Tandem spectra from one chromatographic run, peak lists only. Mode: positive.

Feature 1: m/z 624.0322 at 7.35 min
# ProductMz	Relative intensity
289.9446	24
290.9292	12
291.9394	14
331.9528	16
373.9627	11
393.9695	37
413.9776	22
415.9710	20
455.9859	28
457.9813	16
475.9931	41
477.9878	64
478.9798	12
540.0039	135
541.0071	19
558.0184	45
622.0286	1000
624.0297	38

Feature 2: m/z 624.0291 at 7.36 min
# ProductMz	Relative intensity
269.9371	11
289.9449	11
331.9537	24
351.9584	18
352.9462	15
353.9518	19
393.9691	35
413.9803	28
415.9716	29
455.9873	31
457.9796	10
475.9927	35
477.9886	58
540.0060	151
541.0065	22
558.0136	48
622.0290	1000
624.0351	24

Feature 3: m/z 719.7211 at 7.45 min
# ProductMz	Relative intensity
104.0539	192
120.0803	141
129.1021	200
130.0633	153
132.0789	204
136.0770	229
159.0906	1000
160.0957	224
175.1171	368
187.1440	303
201.1254	241
213.1546	139
215.1388	193
229.1158	283
244.0909	375
256.1243	165
257.1631	201
270.1290	181
288.1364	252
328.1855	169
401.2142	192
402.2192	156
415.1793	149
450.7395	156
453.2761	375
470.3072	619
471.3052	208
583.3865	292

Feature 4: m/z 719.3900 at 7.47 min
# ProductMz	Relative intensity
120.0809	293
130.0608	219
132.0838	261
133.0611	225
136.0758	243
159.0905	1000
175.1195	207
187.0683	267
187.1437	632
197.1326	253
201.1249	384
229.1207	307
242.1466	259
244.0960	225
251.1039	231
270.1206	271
271.1125	279
290.1441	213
356.2014	215
358.1005	209
375.1333	287
415.1776	277
470.3047	753
471.3121	311
502.2684	229
583.3911	502
584.3161	261
601.3354	385

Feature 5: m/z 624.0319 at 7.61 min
# ProductMz	Relative intensity
269.9397	11
331.9540	21
351.9587	21
393.9700	27
395.9669	12
413.9741	15
415.9706	18
455.9851	25
457.9799	11
475.9940	31
477.9893	44
540.0054	128
541.0079	19
558.0144	38
622.0291	1000
624.0310	33

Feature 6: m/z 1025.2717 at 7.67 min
# ProductMz	Relative intensity
119.0476	283
120.0790	403
129.1004	428
136.0764	436
138.0551	462
159.0886	508
183.1488	347
185.0927	283
185.1618	390
191.1160	717
199.1830	299
201.1255	316
204.0829	286
211.1430	408
217.1345	428
219.1108	987
251.1000	326
278.1134	354
301.1110	569
332.1941	1000
363.2129	296
366.1311	385
400.1874	283
429.2712	447
431.2612	309
513.2548	334
582.2792	329
632.2980	316

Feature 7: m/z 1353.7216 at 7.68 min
# ProductMz	Relative intensity
129.1024	208
183.1494	705
204.0851	299
211.1462	665
219.1100	310
275.1124	196
324.2324	575
332.2002	265
358.2101	204
366.1442	238
400.1856	356
429.2679	1000
430.2753	476
431.2626	408
443.2255	240
513.2700	362
576.3530	288
603.3260	274
687.3667	227
731.3663	221
732.3753	206
733.3689	200
747.3194	219
748.2969	280
844.4581	232
1028.5331	206
1175.5786	284
1176.5793	223

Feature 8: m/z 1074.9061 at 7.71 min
# ProductMz	Relative intensity
101.0730	314
120.0805	1000
129.1001	460
136.0764	347
138.0529	368
168.0629	309
169.0914	301
173.0852	301
204.0859	527
230.1188	852
242.1514	306
270.1432	379
275.1316	336
287.1343	430
316.1497	304
325.1827	368
341.1479	355
374.1730	422
376.1839	473
439.2134	309
486.2328	406
487.2467	349
504.2390	530
602.2773	371
617.3196	575
699.3570	309
731.5616	336
1071.5662	320

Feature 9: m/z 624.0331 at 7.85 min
# ProductMz	Relative intensity
289.9421	10
331.9529	15
351.9574	13
393.9720	33
413.9747	17
415.9684	22
455.9872	30
457.9843	14
475.9959	32
477.9881	59
478.9899	12
540.0045	138
541.0062	17
558.0163	51
622.0286	1000
624.0306	30

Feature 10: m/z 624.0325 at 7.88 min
# ProductMz	Relative intensity
289.9438	11
331.9543	14
351.9582	11
393.9717	26
395.9678	12
413.9762	24
415.9734	13
455.9887	30
457.9834	13
475.9911	43
477.9885	45
540.0059	116
541.0095	26
558.0173	44
622.0289	1000
624.0355	26

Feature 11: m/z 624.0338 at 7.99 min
# ProductMz	Relative intensity
331.9551	12
351.9585	12
393.9697	23
413.9745	20
415.9724	20
455.9864	36
475.9945	40
477.9871	54
540.0046	130
541.0084	29
558.0139	43
622.0288	1000
624.0330	30

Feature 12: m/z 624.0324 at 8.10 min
# ProductMz	Relative intensity
331.9538	11
351.9581	14
393.9717	35
413.9739	19
415.9719	26
455.9876	27
457.9857	15
475.9935	32
477.9883	54
540.0049	105
541.0096	19
558.0172	51
622.0292	1000
624.0341	32

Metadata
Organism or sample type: Mus musculus
Acquired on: maXis
Preparation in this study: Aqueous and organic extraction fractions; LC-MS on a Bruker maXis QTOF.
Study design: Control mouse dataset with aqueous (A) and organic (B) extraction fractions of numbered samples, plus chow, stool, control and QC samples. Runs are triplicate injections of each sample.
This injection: extract: aqueous
Project: Mouse dataset
